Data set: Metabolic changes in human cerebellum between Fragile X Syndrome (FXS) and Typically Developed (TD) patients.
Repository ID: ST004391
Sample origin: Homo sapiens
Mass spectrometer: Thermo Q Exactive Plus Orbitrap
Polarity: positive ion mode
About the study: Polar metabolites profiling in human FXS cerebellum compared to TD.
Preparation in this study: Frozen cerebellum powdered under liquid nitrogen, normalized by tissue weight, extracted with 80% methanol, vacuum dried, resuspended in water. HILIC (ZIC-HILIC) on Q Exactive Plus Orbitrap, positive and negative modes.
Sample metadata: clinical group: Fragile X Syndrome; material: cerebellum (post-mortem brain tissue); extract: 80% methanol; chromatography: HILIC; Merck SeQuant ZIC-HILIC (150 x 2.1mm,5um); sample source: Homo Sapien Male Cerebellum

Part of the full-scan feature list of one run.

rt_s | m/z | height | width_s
866 | 444.332 | 2.5e4 | 36
866 | 610.184 | 2.4e4 | 52
866 | 212.128 | 2.3e4 | 12
866 | 176.144 | 1.8e4 | 15
868 | 134.118 | 2.7e4 | 20
868 | 198.124 | 1.9e4 | 15
869 | 488.358 | 3.8e4 | 74
869 | 174.112 | 3.0e4 | 81
869 | 258.170 | 2.5e4 | 55
869 | 251.200 | 1.9e4 | 23
870 | 325.143 | 2.6e4 | 115
870 | 147.085 | 1.6e4 | 19
872 | 532.384 | 7.0e4 | 70
872 | 256.263 | 2.6e4 | 51
872 | 246.863 | 1.8e4 | 9
873 | 171.100 | 2.9e4 | 42
873 | 249.893 | 2.5e4 | 17
873 | 300.217 | 2.1e4 | 33
873 | 284.961 | 1.9e4 | 13
873 | 182.190 | 1.8e4 | 10
875 | 124.043 | 3.5e4 | 15
875 | 171.157 | 3.2e4 | 25
875 | 237.955 | 2.4e4 | 58
875 | 187.108 | 2.1e4 | 9
875 | 240.855 | 2.0e4 | 17
875 | 365.105 | 2.0e4 | 15
875 | 98.060 | 1.9e4 | 13
875 | 228.989 | 1.8e4 | 7
876 | 120.972 | 2.7e4 | 70
876 | 238.936 | 2.3e4 | 33
876 | 143.011 | 2.3e4 | 9
876 | 237.944 | 2.2e4 | 16
876 | 257.914 | 2.1e4 | 20
876 | 370.201 | 1.9e4 | 9
876 | 169.086 | 1.7e4 | 28
878 | 188.107 | 2.7e4 | 19
878 | 165.091 | 1.7e4 | 15
879 | 198.962 | 2.8e4 | 138
879 | 137.025 | 2.5e4 | 12
881 | 180.138 | 2.6e4 | 90
